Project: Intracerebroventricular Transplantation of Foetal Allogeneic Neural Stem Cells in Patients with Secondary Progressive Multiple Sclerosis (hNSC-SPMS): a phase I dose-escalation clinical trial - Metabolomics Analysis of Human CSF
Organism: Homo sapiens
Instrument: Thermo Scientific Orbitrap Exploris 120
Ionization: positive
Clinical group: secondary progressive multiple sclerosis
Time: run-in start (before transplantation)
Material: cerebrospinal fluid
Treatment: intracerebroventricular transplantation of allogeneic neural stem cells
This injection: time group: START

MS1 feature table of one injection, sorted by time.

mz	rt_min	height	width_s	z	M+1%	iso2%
764.8337	0.65	3.5e5	2	-	-	-
365.1935	0.65	3.4e5	4	-	-	-
106.9508	0.65	3.1e5	2	-	-	-
677.3585	0.65	2.8e5	1	-	-	-
813.3344	0.65	2.6e5	1	2	75	-
321.2400	0.65	2.6e5	3	-	-	-
832.8207	0.65	2.5e5	2	-	-	-
922.8008	0.65	2.4e5	1	-	-	-
900.8078	0.65	2.1e5	1	-	-	-
802.3365	0.65	2.1e5	1	2	90	-
700.3558	0.65	2.0e5	2	-	-	-
836.3301	0.65	2.0e5	1	2	52	-
152.9471	0.65	1.9e5	2	-	-	-
768.3431	0.65	1.9e5	1	-	-	-
575.1056	0.65	1.6e5	3	-	-	-
178.0586	0.65	1.6e5	3	-	-	-
256.9620	0.65	1.5e5	1	-	-	-
259.0641	0.65	1.5e5	1	-	-	-
870.3241	0.65	1.3e5	1	2	67	-
649.1246	0.65	1.3e5	3	-	-	-
287.0703	0.66	2.8e5	1	-	-	-
355.0577	0.66	2.1e5	1	-	-	-
150.9323	0.66	6.0e5	1	-	-	-
441.1886	0.66	2.8e5	3	-	-	-
635.1474	0.66	2.8e5	3	1	45	-
658.7067	0.66	2.6e5	2	-	-	-
218.0998	0.66	2.6e5	1	-	-	-
707.1694	0.66	2.3e5	3	1	71	49
235.0568	0.66	2.0e5	1	-	-	-
319.2244	0.66	1.2e5	3	-	-	-
340.7821	0.66	6.3e5	1	-	-	-
259.0277	0.66	1.6e5	2	-	-	-
142.9006	0.67	4.8e5	1	-	-	-
225.0345	0.67	4.2e5	2	-	-	-
396.7437	0.67	4.2e5	1	-	-	-
214.8359	0.67	3.6e5	1	-	-	-
316.9863	0.67	3.4e5	1	-	-	-
366.9132	0.67	7.0e5	1	-	-	-
564.5851	0.67	6.9e5	1	-	-	-
386.7149	0.67	6.8e5	1	-	-	-
364.9162	0.67	6.2e5	1	-	-	-
424.8719	0.67	6.0e5	1	-	-	-
450.6648	0.67	5.8e5	1	-	-	-
798.4167	0.67	5.7e5	1	-	-	-
378.7291	0.67	5.6e5	1	-	-	-
274.7917	0.67	5.6e5	1	-	-	-
508.6233	0.67	5.5e5	1	-	-	-
188.1393	0.67	5.4e5	1	-	-	-
308.9546	0.67	5.4e5	1	-	-	-
482.8306	0.67	5.3e5	1	-	-	-
566.5822	0.67	5.3e5	1	-	-	-
332.7505	0.67	5.2e5	1	-	-	-
562.5879	0.67	4.8e5	1	-	-	-
800.4136	0.67	4.5e5	1	-	-	-
444.6734	0.67	4.2e5	1	-	-	-
156.0767	0.67	4.2e5	1	-	-	-
250.9959	0.67	4.2e5	2	-	-	-
328.7563	0.67	4.1e5	1	-	-	-
422.8747	0.67	4.1e5	1	-	-	-
796.4198	0.67	3.5e5	1	-	-	-
540.7892	0.67	3.4e5	1	-	-	-
480.8332	0.67	3.4e5	1	-	-	-
600.7449	0.67	3.2e5	1	-	-	-
212.8389	0.67	3.2e5	1	-	-	-
598.7479	0.67	2.6e5	1	-	-	-
368.9102	0.67	2.4e5	1	-	-	-
776.4512	0.67	2.3e5	1	-	-	-
802.4110	0.67	1.9e5	1	-	-	-
602.7419	0.67	1.8e5	1	-	-	-
718.6615	0.67	1.4e5	1	-	-	-
150.0137	0.67	1.2e5	1	-	-	-
120.0656	0.68	7.0e5	1	-	-	-
844.5918	0.68	6.6e5	1	-	-	-
672.7130	0.68	6.4e5	1	-	-	-
498.8368	0.68	6.3e5	1	-	-	-
152.0318	0.68	6.2e5	1	-	-	-
846.5885	0.68	5.9e5	1	-	-	-
728.6745	0.68	5.7e5	1	-	-	-
786.6330	0.68	5.6e5	1	-	-	-
164.0294	0.68	4.9e5	1	-	-	-
550.8047	0.68	4.0e5	1	-	-	-
90.0550	0.68	3.7e5	1	-	-	-
848.5854	0.68	3.4e5	1	-	-	-
608.7633	0.68	3.3e5	1	-	-	-
902.5502	0.68	3.1e5	1	-	-	-
666.7217	0.68	3.0e5	1	-	-	-
726.6771	0.68	3.0e5	2	-	-	-
510.8167	0.68	2.8e5	1	-	-	-
170.9698	0.68	1.8e5	2	-	-	-
616.7510	0.68	1.6e5	1	-	-	-
176.1029	0.68	1.2e5	1	-	-	-
221.9880	0.68	9.9e4	1	-	-	-
554.7983	0.68	6.5e5	1	-	-	-
499.0334	0.68	5.8e5	1	-	-	-
115.0633	0.68	4.8e5	1	-	-	-
436.8841	0.68	4.2e5	1	-	-	-
616.9477	0.68	3.4e5	1	-	-	-
501.0303	0.68	3.4e5	1	-	-	-
556.7954	0.68	3.0e5	1	-	-	-
264.1189	0.68	2.8e5	1	-	-	-
102.0551	0.68	2.5e5	5	-	-	-
328.9986	0.68	2.3e5	1	-	-	-
263.0082	0.68	2.2e5	1	-	-	-
263.0268	0.68	1.9e5	1	-	-	-
87.0805	0.68	1.9e5	2	-	-	-
103.0391	0.68	1.7e5	1	-	-	-
429.0624	0.68	1.7e5	1	-	-	-
618.9450	0.68	1.3e5	1	-	-	-
163.0602	0.68	1.2e5	6	-	-	-
318.1271	0.68	9.0e4	1	-	-	-
144.0655	0.69	6.2e5	3	-	-	-
316.1115	0.69	5.6e5	2	1	16	-
211.0188	0.69	4.8e5	1	-	-	-
231.1451	0.69	3.7e5	1	-	-	-
276.1190	0.69	2.4e5	1	-	-	-
614.9505	0.69	2.4e5	1	-	-	-
117.0547	0.69	2.0e5	2	-	-	-
137.0515	0.69	1.9e5	1	-	-	-
255.0973	0.69	1.9e5	1	-	-	-
184.0943	0.69	1.8e5	1	-	-	-
167.0554	0.69	1.8e5	2	-	-	-
87.0442	0.69	1.8e5	1	-	-	-
129.0660	0.69	1.5e5	2	-	-	-
85.0286	0.69	1.4e5	1	-	-	-
99.0443	0.69	1.4e5	2	-	-	-
224.0632	0.69	1.2e5	68	-	-	-
135.0652	0.69	1.2e5	2	-	-	-
277.0893	0.69	1.1e5	1	-	-	-
310.1132	0.69	7.0e5	2	-	-	-
249.1557	0.69	6.2e5	1	-	-	-
238.9669	0.69	6.0e5	1	-	-	-
354.0771	0.69	4.9e5	1	-	-	-
245.1356	0.69	3.2e5	1	-	-	-
233.0631	0.69	2.7e5	2	-	-	-
263.1462	0.69	2.4e5	1	-	-	-
170.0326	0.69	2.1e5	1	-	-	-
133.0738	0.69	2.0e5	1	-	-	-
412.0358	0.69	1.9e5	1	-	-	-
162.9978	0.69	1.7e5	1	-	-	-
594.1583	0.69	9.4e4	67	-	-	-
365.1053	0.69	8.5e4	2	-	-	-
187.0576	0.70	4.7e5	1	-	-	-
131.1180	0.70	3.9e5	1	-	-	-
292.1026	0.70	2.8e5	2	-	-	-
235.0788	0.70	1.5e5	1	-	-	-
579.1714	0.70	1.4e5	1	-	-	-
186.0760	0.70	1.2e5	2	-	-	-
266.0747	0.70	1.0e5	1	-	-	-
274.0921	0.70	6.4e5	1	1	12	-
233.1131	0.70	5.0e5	1	-	-	-
246.0906	0.70	3.8e5	1	-	-	-
242.9839	0.70	3.5e5	1	-	-	-
417.0614	0.70	2.5e5	1	-	-	-
129.0183	0.70	2.1e5	1	-	-	-
198.0872	0.70	2.0e5	2	-	-	-
212.1029	0.70	1.9e5	1	-	-	-
176.1280	0.70	1.6e5	1	-	-	-
190.0710	0.70	1.3e5	1	-	-	-
129.0547	0.70	1.2e5	2	-	-	-
251.0138	0.70	9.9e4	1	-	-	-
168.0641	0.70	8.4e4	2	-	-	-
349.0609	0.70	8.3e4	1	-	-	-
143.0815	0.70	7.1e4	2	-	-	-
165.0546	0.71	6.8e5	1	-	-	-
137.0458	0.71	6.7e5	1	-	-	-
232.1542	0.71	6.4e5	1	-	-	-
267.0587	0.71	6.0e5	1	-	-	-
245.0767	0.71	5.7e5	1	-	-	-
257.0743	0.71	5.3e5	1	-	-	-
439.0435	0.71	5.2e5	1	-	-	-
72.0807	0.71	5.0e5	1	-	-	-
148.0604	0.71	4.6e5	1	-	-	-
314.0845	0.71	4.0e5	1	-	-	-
278.9618	0.71	3.9e5	1	-	-	-
278.1246	0.71	3.8e5	1	-	-	-
157.0971	0.71	3.7e5	1	-	-	-
224.1280	0.71	3.6e5	1	-	-	-
283.1399	0.71	3.4e5	1	-	-	-
153.0407	0.71	3.1e5	1	-	-	-
459.0253	0.71	3.0e5	1	-	-	-
152.0473	0.71	3.0e5	1	-	-	-
316.9387	0.71	3.0e5	1	-	-	-
194.1175	0.71	3.0e5	1	1	19	-
217.1294	0.71	3.0e5	1	-	-	-
94.0652	0.71	2.9e5	1	-	-	-
166.0723	0.71	2.9e5	1	-	-	-
186.1124	0.71	2.6e5	1	-	-	-
148.0427	0.71	2.5e5	2	-	-	-
336.9204	0.71	2.5e5	1	-	-	-
173.0420	0.71	2.3e5	1	-	-	-
189.0733	0.71	2.2e5	1	-	-	-
171.1128	0.71	2.2e5	1	-	-	-
102.1279	0.71	2.1e5	2	-	-	-
153.0658	0.71	2.1e5	1	-	-	-
115.0503	0.71	1.7e5	2	-	-	-
172.1331	0.71	1.5e5	1	-	-	-
113.0347	0.71	1.4e5	1	-	-	-
108.0810	0.71	1.4e5	1	-	-	-
385.1188	0.71	1.4e5	2	-	-	-
273.0483	0.71	1.3e5	1	-	-	-
